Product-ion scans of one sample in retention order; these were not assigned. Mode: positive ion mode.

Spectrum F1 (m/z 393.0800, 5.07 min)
151.0147|5 155.0093|5 163.0147|10 175.0147|5 239.0457|6 337.0220|100 393.0844|43

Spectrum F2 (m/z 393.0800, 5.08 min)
148.9735|3 150.9935|3 155.0178|22 219.0228|4 239.2347|5 281.2063|4 330.2581|4 333.1862|5 337.0036|100 337.9544|6 348.2498|5 357.1242|3 361.2917|4 375.1822|19 376.2270|7

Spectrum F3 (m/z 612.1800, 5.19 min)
109.0219|4 149.0443|25 150.8510|4 151.0412|5 167.0551|7 221.0830|33 222.0835|5 223.0801|13 239.0939|18 241.0917|5 253.7223|4 263.9761|4 267.9990|4 280.8142|4 281.0483|14 282.0476|5 283.0462|10 285.0083|37 286.0098|15 287.0056|22 299.0586|15 300.0595|5 301.0574|15 346.9722|5 355.0683|70 356.0687|38 357.0657|100 361.6860|4 379.4280|4 400.9879|5 402.9792|12 417.0316|12 420.8790|4 420.9920|12 471.2942|4 489.8763|4

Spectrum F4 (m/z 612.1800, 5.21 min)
221.0298|6 223.1032|4 269.0252|4 281.0882|5 283.1538|3 355.0736|76 356.1207|37 357.0656|100 371.1713|4 372.2906|5 373.2043|8 425.4324|5 427.3827|5 491.1195|3 549.4661|5 567.3792|4 579.2925|8 580.1757|6 594.3893|8 595.2308|13

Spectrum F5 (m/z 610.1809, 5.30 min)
149.0441|16 167.0547|4 221.0830|29 239.0933|13 266.9973|5 281.0497|16 285.0081|29 299.0601|21 344.9747|6 355.0680|100 400.9827|13 415.0345|11 418.9933|6 425.3230|8

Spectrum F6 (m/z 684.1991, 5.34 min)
149.0439|27 167.0549|8 221.0826|37 223.0645|4 225.0415|33 239.0934|17 266.9954|4 281.0493|12 285.0080|22 299.0607|19 341.0159|60 355.0679|62 359.0265|100 400.9825|13 418.9930|5 429.0861|38 474.9997|6

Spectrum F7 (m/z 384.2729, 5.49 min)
95.1205|3 100.1222|7 107.0686|7 109.1309|5 121.1593|6 131.0810|5 137.0886|7 138.8482|5 144.1723|5 145.1100|20 157.1735|4 161.1365|7 163.1257|100 167.2094|6 175.1672|20 177.1280|10 181.1279|35 187.0616|22 205.1695|34 213.1436|9 223.2199|19 241.2050|5 279.1481|4 303.2139|12 307.1749|22 321.2701|22 323.2016|5 325.3323|47 336.1085|5 337.2342|35 339.2446|64 342.7132|5 349.2836|11 352.3052|4 366.2076|38 367.3421|19

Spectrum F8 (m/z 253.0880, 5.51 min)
135.0772|3 137.0902|9 169.1231|10 175.0736|4 177.0183|8 179.1003|4 193.0591|9 195.1082|27 197.1811|5 207.1643|7 208.0566|4 210.2651|5 211.1520|10 212.1379|4 217.2204|22 225.1713|6 235.2145|100

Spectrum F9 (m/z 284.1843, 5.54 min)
122.1449|3 158.1355|5 166.0818|4 202.1682|3 208.1729|3 214.2377|5 223.1909|5 226.2539|4 238.2278|8 239.1165|100 240.0150|8 242.9253|4 252.1252|3 256.2919|8 266.2623|52 267.1211|20

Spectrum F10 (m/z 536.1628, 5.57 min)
149.0441|55 167.0545|12 221.0830|12 223.0620|10 225.0416|4 239.0932|6 281.0497|73 299.0602|100 326.9644|6 341.0161|9 344.9747|22 359.0268|14 415.0345|45

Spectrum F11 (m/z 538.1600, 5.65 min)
100.1119|5 147.0649|9 149.0440|87 150.0427|13 151.0406|25 167.0547|26 169.0507|6 221.0829|9 222.0851|7 223.0640|9 225.0571|8 257.2875|3 258.2064|3 260.2852|4 281.0497|64 282.0501|29 283.0473|67 299.0602|89 300.0611|36 301.0576|100 322.9119|7 326.9634|5 328.9620|7 343.0149|12 344.9737|11 345.9747|10 346.9731|30 359.0288|7 360.0256|10 361.0243|16 391.8295|4 415.0350|8 416.0322|8 417.0327|57 419.8525|17 453.3451|4

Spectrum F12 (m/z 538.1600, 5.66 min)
281.0756|9 282.0790|7 282.9811|13 504.5104|4 505.1252|48 506.0597|3 520.6138|19 521.2335|100

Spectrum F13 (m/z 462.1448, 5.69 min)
112.9800|4 169.1357|4 341.2399|3 381.2860|4 386.1852|3 399.1797|12 417.2768|8 443.4980|9 444.3744|11 445.1412|100 446.1328|3 453.8084|4

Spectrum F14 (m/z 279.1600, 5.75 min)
148.9990|15 163.0856|5 166.9934|4 203.2540|3 205.0157|100 235.2603|3 243.2059|5 261.2542|19

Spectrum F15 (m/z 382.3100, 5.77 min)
103.0830|100 139.0705|4 152.1415|4 165.2067|4 175.1205|66 194.2056|4 247.1359|5 260.2621|4 284.3159|9 301.2448|10 309.8652|3 316.0227|3 319.2961|19 322.1559|5 323.3047|13 324.0633|4 329.3163|6 337.2470|51 340.8502|4 347.3387|8 350.3827|17 356.0475|4 364.2377|56 365.2482|36 373.2020|3

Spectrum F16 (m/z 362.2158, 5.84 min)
148.9120|16 167.1145|5 247.0845|100 259.1945|5 265.2346|19 300.2392|3 303.1852|5 305.3414|5 318.1190|6 319.3348|3 331.0872|5 345.2753|36 346.2662|6

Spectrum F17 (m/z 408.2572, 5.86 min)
98.8799|28 111.0924|7 113.1247|9 114.9958|6 123.0735|15 131.0290|7 137.0770|5 139.0761|5 141.1491|7 157.0512|7 169.1662|5 173.0553|7 179.1017|4 202.1827|4 211.2478|5 254.2447|5 269.0772|5 279.3321|5 295.2395|8 302.0509|4 304.6957|5 309.2062|7 311.2052|7 315.9027|4 327.1725|9 331.2615|4 345.1518|55 348.2846|18 350.2346|12 363.2026|100 364.1978|6 366.0227|5 366.8577|5 372.3377|6 390.1956|84 391.3165|37

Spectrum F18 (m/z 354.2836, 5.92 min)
103.0456|100 175.0310|67 309.1840|8 336.3292|10 337.2232|29

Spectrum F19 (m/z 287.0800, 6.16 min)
177.0357|100 186.9646|3 224.1328|3 224.8590|9 226.0030|4 227.0822|15 231.0870|7 241.1941|4 242.1521|14 255.3185|4 269.1604|50 270.1757|12

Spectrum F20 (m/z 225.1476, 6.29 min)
95.0204|6 111.1469|4 113.1094|4 120.9811|4 123.1284|9 125.0165|5 139.0631|5 151.0258|8 169.0510|4 179.1860|8 189.1058|12 193.2321|7 197.1444|8 207.0862|100 209.0605|4

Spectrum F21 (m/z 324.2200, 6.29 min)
115.9670|74 184.8866|91 189.0244|69 194.1106|82 228.0220|100

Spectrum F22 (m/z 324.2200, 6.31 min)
263.2612|5 264.0886|4 279.1124|100 288.2671|3 292.2980|5 306.1815|25 307.2773|12

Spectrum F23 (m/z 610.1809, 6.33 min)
149.0440|16 167.0547|4 221.0832|29 239.0936|15 266.9974|4 281.0498|15 285.0083|31 299.0604|21 344.9752|6 355.0681|100 400.9836|11 415.0348|9 418.9930|6 425.3245|9

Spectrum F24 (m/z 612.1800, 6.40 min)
100.1114|5 149.0440|23 151.0411|4 166.9349|4 167.0545|4 221.0834|25 222.0814|7 223.0805|12 239.0942|10 241.0919|8 281.0508|11 282.0495|4 283.0480|9 285.0073|24 286.0067|12 287.0058|16 299.0598|16 300.0612|7 301.0567|14 355.0680|61 356.0691|35 357.0659|100 395.0040|4 401.0684|3 402.9811|13 417.0300|11 420.9911|14 603.9218|3

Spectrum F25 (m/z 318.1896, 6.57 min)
113.1142|17 255.1561|5 258.0804|4 273.2383|7 300.2292|12 301.1309|100

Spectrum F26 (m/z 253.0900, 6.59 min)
123.1461|5 125.1678|9 147.1208|4 150.0873|3 151.0872|5 155.0128|5 161.1062|3 169.0931|5 177.0643|7 183.0459|4 193.1494|9 194.9792|30 197.2184|15 207.2102|11 209.0689|5 211.1116|31 217.1434|13 220.0175|3 235.1671|100 236.1977|4

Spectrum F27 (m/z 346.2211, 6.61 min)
113.0100|75 283.1726|10 301.0839|100 328.1847|6 329.2549|13

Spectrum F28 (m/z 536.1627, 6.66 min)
147.0652|4 149.0442|60 167.0547|14 184.0724|7 221.0833|13 223.0628|9 225.0424|4 239.0937|6 281.0501|76 299.0606|100 326.9642|7 341.0165|10 344.9750|26 359.0275|17 415.0350|39

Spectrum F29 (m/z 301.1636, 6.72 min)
115.0261|4 135.0930|3 157.1544|3 159.0510|4 171.1494|3 183.0703|5 187.1315|5 189.1762|4 190.9839|4 199.1921|4 203.1074|4 213.1221|7 227.1454|5 231.1700|3 237.1705|4 239.2266|7 240.1521|100 241.0544|34 243.1796|9 245.1027|5 245.9013|4 255.2012|14 256.1737|25 257.0002|10 259.2088|8 259.9886|5 265.2726|21 269.1978|9 273.1914|5 283.1568|78 284.2198|18 286.2109|4

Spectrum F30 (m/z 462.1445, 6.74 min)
399.2830|10 416.3668|4 417.3125|9 444.1710|23 445.1151|100

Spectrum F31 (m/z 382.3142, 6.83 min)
103.0298|100 123.0118|3 175.0307|52 220.7860|5 250.0612|4 283.2645|5 284.7338|4 301.1970|7 306.1371|6 311.9962|4 319.2078|11 323.1623|5 327.2492|5 337.2427|46 339.7815|4 346.0836|5 347.3244|19 350.3538|4 364.2497|38 365.3471|29

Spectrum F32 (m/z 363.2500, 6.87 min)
148.9559|38 195.1291|3 244.9703|4 247.1104|100 265.1843|35 288.9915|7 292.1395|3 300.1443|10 301.2766|4 303.0801|9 305.0576|3 318.3486|18 320.1203|3 322.1268|4 327.3087|9 331.1136|8 335.3490|6 345.1507|39 346.2524|14

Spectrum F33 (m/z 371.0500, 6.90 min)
101.1121|4 129.0094|31 147.0598|25 195.1028|18 223.0539|4 241.1505|28 259.1762|100 260.0634|3 268.3198|11 269.1460|14 295.0026|8 308.2004|4 310.9680|12 325.3330|11 326.2972|7 328.0695|4 329.0490|62 330.0357|3 335.2743|6 339.3094|4 352.7371|13 353.3744|20 354.2859|5 355.1638|37 362.7065|5

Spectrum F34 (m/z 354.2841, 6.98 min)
103.0490|100 175.0286|70 309.1440|6 336.1992|10 337.2031|35

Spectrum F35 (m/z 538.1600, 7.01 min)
100.1122|9 149.0439|94 150.0423|7 151.0408|27 167.0546|18 169.0520|7 184.0727|12 200.0694|4 209.0563|5 221.0829|11 223.0653|11 225.0582|6 239.0918|6 241.0910|7 281.0494|62 282.0495|30 283.0468|72 299.0599|76 300.0611|38 301.0573|100 322.9098|5 328.9641|9 331.1703|5 343.0124|9 344.9733|13 345.9739|11 346.9724|35 359.0204|5 361.0242|22 366.6700|5 375.1908|4 375.7661|4 416.0335|10 417.0331|67 419.8522|16 478.8582|11

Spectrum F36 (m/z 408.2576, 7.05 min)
97.0856|18 98.9703|9 101.0905|7 111.0419|9 113.0708|10 123.0419|19 139.1665|7 157.0682|7 172.7964|5 251.0853|4 254.2993|6 273.2594|5 278.0968|11 283.1041|7 295.1877|5 310.1953|5 311.2695|7 327.1843|8 333.0482|4 334.3797|8 337.1037|8 345.2304|60 347.9806|11 349.1299|19 350.0541|4 360.3450|5 361.2086|5 363.2550|100 366.9475|16 372.3076|5 375.0195|5 376.2767|4 377.2149|5 379.9087|7 390.2301|88 391.3073|29

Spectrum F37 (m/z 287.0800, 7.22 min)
97.1346|5 177.0667|100 187.0994|4 199.1196|4 205.0803|7 212.1669|4 224.7897|3 226.9997|26 231.1407|6 242.2425|10 245.1753|9 251.0077|8 255.2917|6 269.2433|27 270.2122|14

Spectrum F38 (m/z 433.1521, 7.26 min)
215.0762|9 223.1229|9 244.9745|14 271.1898|4 275.1252|3 279.0670|29 320.9984|43 322.8499|8 335.1700|29 377.0959|100 387.2866|39 388.2020|50 415.3594|5 433.1522|14

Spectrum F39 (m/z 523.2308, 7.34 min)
111.0468|6 127.9675|6 137.0187|5 184.0988|8 199.0420|5 211.2255|5 250.7148|5 277.2346|5 319.2567|5 341.2227|5 349.3757|5 393.2524|6 397.8330|8 401.0191|5 405.4568|5 420.4584|6 421.4171|6 422.2549|5 429.1498|9 433.3394|5 442.2166|7 443.4327|6 460.3067|13 462.7448|9 463.4045|16 465.2124|100 478.5107|15 480.2780|5 481.2949|9 487.3646|11 488.3693|5 490.3693|6 491.2654|12 504.4692|34 505.3642|84 506.3791|16

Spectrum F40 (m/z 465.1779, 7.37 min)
331.2328|4 387.1708|63 409.1083|26 433.1833|100 446.3696|5 447.3122|9 448.1624|8

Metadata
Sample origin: Mus musculus
MS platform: LTQ Orbitrap Velos
Method: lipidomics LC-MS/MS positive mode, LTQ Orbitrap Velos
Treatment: mock infection (PBS)
Material: lung
Time: 1 days
Project: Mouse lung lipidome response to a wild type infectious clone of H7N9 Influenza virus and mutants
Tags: omics, lipidomics, H7N9
MassIVE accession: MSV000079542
